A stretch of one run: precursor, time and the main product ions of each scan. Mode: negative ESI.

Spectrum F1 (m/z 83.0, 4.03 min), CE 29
{"m_z": [82.8],
 "y": [100]}

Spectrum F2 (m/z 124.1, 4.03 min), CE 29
{"m_z": [61.8,79.1,79.7,90.8,103.8,104.9,123.8],
 "y": [100,13,60,4,4,6,51]}

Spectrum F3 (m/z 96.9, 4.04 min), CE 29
{"m_z": [52.7,96.8],
 "y": [4,100]}

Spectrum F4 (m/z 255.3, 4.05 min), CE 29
{"m_z": [125.0,166.9,171.0,192.0,193.1,194.2,195.1,198.1,205.0,209.1,210.1,211.0,212.0,213.3,223.0,225.1,230.9,234.6,236.1,237.0,238.1,255.2],
 "y": [18,4,9,7,7,5,14,4,3,7,6,34,10,4,12,4,5,4,7,43,12,100]}

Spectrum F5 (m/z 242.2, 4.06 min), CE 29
{"m_z": [181.0,182.1,225.1,226.2],
 "y": [61,7,100,11]}

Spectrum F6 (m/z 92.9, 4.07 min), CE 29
{"m_z": [73.9,92.8],
 "y": [1,100]}

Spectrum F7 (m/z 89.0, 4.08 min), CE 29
{"m_z": [61.0,88.7],
 "y": [1,100]}

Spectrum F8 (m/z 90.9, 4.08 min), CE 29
{"m_z": [73.0,90.7],
 "y": [1,100]}

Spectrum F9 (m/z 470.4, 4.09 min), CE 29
{"m_z": [197.1,354.2,355.4,356.4,426.4,452.3,453.4],
 "y": [18,15,100,17,25,28,7]}

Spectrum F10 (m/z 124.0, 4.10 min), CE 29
{"m_z": [61.8,79.5,90.8,104.9,123.9],
 "y": [100,70,9,4,52]}

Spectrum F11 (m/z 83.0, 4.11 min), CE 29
{"m_z": [81.9,82.8],
 "y": [3,100]}

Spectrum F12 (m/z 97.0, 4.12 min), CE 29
{"m_z": [52.7,96.8],
 "y": [3,100]}

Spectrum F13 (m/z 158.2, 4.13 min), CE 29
{"m_z": [157.1,158.0],
 "y": [5,100]}

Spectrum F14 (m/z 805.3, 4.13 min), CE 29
{"m_z": [682.4,773.4,774.4],
 "y": [4,100,15]}

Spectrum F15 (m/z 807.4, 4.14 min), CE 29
{"m_z": [682.4,773.5,774.4,775.4],
 "y": [3,100,58,13]}

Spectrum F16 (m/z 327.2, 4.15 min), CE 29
{"m_z": [155.1,165.1,171.0,183.1,193.1,209.1,211.1,212.1,221.0,227.2,229.2,230.1,239.1,247.3,273.2,291.1,292.3,309.2],
 "y": [4,4,22,3,4,18,48,3,15,3,100,8,14,6,4,59,8,22]}

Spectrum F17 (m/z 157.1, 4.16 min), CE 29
{"m_z": [156.1,157.0],
 "y": [18,100]}

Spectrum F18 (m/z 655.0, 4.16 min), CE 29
{"m_z": [327.3],
 "y": [100]}

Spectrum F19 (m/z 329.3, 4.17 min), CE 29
{"m_z": [171.0,172.0,194.0,209.1,210.0,211.1,212.1,213.1,221.0,222.0,228.3,229.1,230.2,231.1,239.1,239.9,248.2,274.2,292.2,293.2,310.3,311.3],
 "y": [18,23,4,8,19,28,50,5,8,19,5,54,100,14,7,16,8,8,95,11,35,5]}

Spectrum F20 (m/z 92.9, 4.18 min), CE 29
{"m_z": [60.0,92.8],
 "y": [1,100]}

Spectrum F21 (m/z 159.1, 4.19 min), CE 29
{"m_z": [158.0,159.0],
 "y": [100,9]}

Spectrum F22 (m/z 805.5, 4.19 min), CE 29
{"m_z": [650.2,682.2,728.6,729.4,730.4,771.6,772.7,773.5,774.4],
 "y": [4,7,4,13,6,3,21,100,43]}

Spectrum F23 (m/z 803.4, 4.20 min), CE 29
{"m_z": [727.4,728.5,759.5,771.4,772.4],
 "y": [16,6,6,100,39]}

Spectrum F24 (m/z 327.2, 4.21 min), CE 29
{"m_z": [155.0,171.0,172.0,200.9,209.2,211.1,212.3,221.1,229.2,230.1,239.1,247.2,273.1,291.2,292.3,307.3,309.3,310.3],
 "y": [3,100,8,14,5,15,3,7,32,4,11,4,4,36,6,3,28,6]}

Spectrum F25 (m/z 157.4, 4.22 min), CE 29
{"m_z": [113.0,157.1],
 "y": [1,100]}

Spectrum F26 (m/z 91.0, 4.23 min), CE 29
{"m_z": [89.0,90.8],
 "y": [1,100]}

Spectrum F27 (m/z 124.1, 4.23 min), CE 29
{"m_z": [59.8,61.8,79.1,79.8,90.9,104.2,104.8,123.8],
 "y": [4,100,18,56,9,3,7,53]}

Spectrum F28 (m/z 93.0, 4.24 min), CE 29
{"m_z": [91.8,92.8],
 "y": [6,100]}

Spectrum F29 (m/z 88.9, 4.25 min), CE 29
{"m_z": [58.9,88.7],
 "y": [1,100]}

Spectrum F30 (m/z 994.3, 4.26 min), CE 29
{"m_z": [486.4,682.4,761.4,787.0,803.0,809.9,811.6,825.3,831.8,833.4,902.3,931.1,932.2,934.1,948.0,950.2,962.3,963.1,971.1,976.5,980.5,984.9],
 "y": [18,40,42,27,31,41,9,10,13,18,15,100,23,33,34,44,15,19,80,64,25,20]}

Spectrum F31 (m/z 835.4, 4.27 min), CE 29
{"m_z": [712.2,713.4,771.5,772.4,803.4,804.4],
 "y": [12,3,19,9,100,32]}

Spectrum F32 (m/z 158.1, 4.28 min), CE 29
{"m_z": [157.0,158.1],
 "y": [12,100]}

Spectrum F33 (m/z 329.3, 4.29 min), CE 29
{"m_z": [145.0,183.1,184.2,195.0,213.2,293.2,309.3,311.3,312.3],
 "y": [3,42,5,10,3,10,3,100,21]}

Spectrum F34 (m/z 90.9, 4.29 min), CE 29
{"m_z": [71.0,89.3,90.8],
 "y": [1,2,100]}

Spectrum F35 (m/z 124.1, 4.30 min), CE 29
{"m_z": [61.7,79.1,79.7,90.8,97.0,104.9,123.8],
 "y": [100,22,51,12,3,6,48]}

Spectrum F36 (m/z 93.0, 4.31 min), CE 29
{"m_z": [91.8,92.8],
 "y": [6,100]}

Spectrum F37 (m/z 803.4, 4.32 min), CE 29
{"m_z": [727.3,728.4,771.5,772.5],
 "y": [10,5,100,45]}

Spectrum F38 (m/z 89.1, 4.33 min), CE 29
{"m_z": [87.9,88.8],
 "y": [12,100]}

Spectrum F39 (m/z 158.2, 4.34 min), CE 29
{"m_z": [157.0,158.0],
 "y": [18,100]}

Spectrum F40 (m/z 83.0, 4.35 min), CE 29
{"m_z": [82.1,82.7],
 "y": [8,100]}

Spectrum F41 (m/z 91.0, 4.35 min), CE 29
{"m_z": [59.0,90.8],
 "y": [1,100]}

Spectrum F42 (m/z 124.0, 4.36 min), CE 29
{"m_z": [59.8,61.8,79.6,90.9,92.0,103.8,104.8,123.9],
 "y": [4,100,96,11,6,3,13,78]}

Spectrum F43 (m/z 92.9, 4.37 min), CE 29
{"m_z": [62.0,71.9,92.7],
 "y": [1,1,100]}

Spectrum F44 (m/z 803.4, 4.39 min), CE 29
{"m_z": [727.5,771.4,772.4],
 "y": [4,100,39]}

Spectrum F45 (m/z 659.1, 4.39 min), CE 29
{"m_z": [329.3],
 "y": [100]}

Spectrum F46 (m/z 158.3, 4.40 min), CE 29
{"m_z": [157.2,158.1],
 "y": [23,100]}

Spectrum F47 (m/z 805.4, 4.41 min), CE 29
{"m_z": [771.6,772.5,773.4],
 "y": [100,36,11]}

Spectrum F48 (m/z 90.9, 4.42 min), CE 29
{"m_z": [89.7,90.7],
 "y": [11,100]}

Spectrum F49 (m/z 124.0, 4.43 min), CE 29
{"m_z": [59.8,61.6,79.6,90.8,103.8,104.9,123.9],
 "y": [4,100,82,15,4,7,67]}

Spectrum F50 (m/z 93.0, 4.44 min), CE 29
{"m_z": [72.9,73.9,92.7],
 "y": [1,1,100]}

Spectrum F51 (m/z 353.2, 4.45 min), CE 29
{"m_z": [125.0,136.9,151.0,153.0,177.1,193.1,195.0,203.1,213.1,221.1,239.0,273.2,291.2,309.2,335.1],
 "y": [91,18,7,6,3,5,100,5,4,10,10,3,11,98,7]}

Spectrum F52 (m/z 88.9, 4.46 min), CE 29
{"m_z": [87.8,88.8],
 "y": [11,100]}

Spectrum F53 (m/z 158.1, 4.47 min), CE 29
{"m_z": [157.1,158.1],
 "y": [24,100]}

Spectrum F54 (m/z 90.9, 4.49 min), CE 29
{"m_z": [76.0,90.8],
 "y": [1,100]}

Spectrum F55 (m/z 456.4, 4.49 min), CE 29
{"m_z": [132.0,297.2,340.2,341.3,342.3,412.4,413.4,438.4,439.2],
 "y": [6,10,49,100,22,37,14,6,4]}

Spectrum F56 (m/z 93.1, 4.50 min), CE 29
{"m_z": [91.8,92.8],
 "y": [3,100]}

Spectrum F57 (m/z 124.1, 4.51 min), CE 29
{"m_z": [59.8,61.7,78.8,79.7,90.7,96.7,104.8,123.8],
 "y": [3,100,15,70,7,4,8,51]}

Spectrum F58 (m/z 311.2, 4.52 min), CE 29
{"m_z": [267.2,268.2,293.1,294.3],
 "y": [81,14,100,14]}

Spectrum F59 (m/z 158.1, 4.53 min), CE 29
{"m_z": [112.9,158.1],
 "y": [1,100]}

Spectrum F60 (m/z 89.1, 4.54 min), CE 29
{"m_z": [88.1,88.8],
 "y": [15,100]}

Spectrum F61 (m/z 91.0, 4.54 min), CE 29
{"m_z": [70.9,90.7],
 "y": [1,100]}

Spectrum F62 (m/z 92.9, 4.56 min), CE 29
{"m_z": [73.0,92.7],
 "y": [1,100]}

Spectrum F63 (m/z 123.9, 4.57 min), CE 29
{"m_z": [61.7,79.1,79.7,90.8,104.9,108.5,121.0,123.8],
 "y": [100,10,65,18,5,4,4,66]}

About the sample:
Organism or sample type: Nicotiana tabacum
Sample: material: leaf; method: LC-MS negative ion mode, Thermo LTQ; strain: White Burley
Dataset: M-CMV infected Nicotiana tabacum
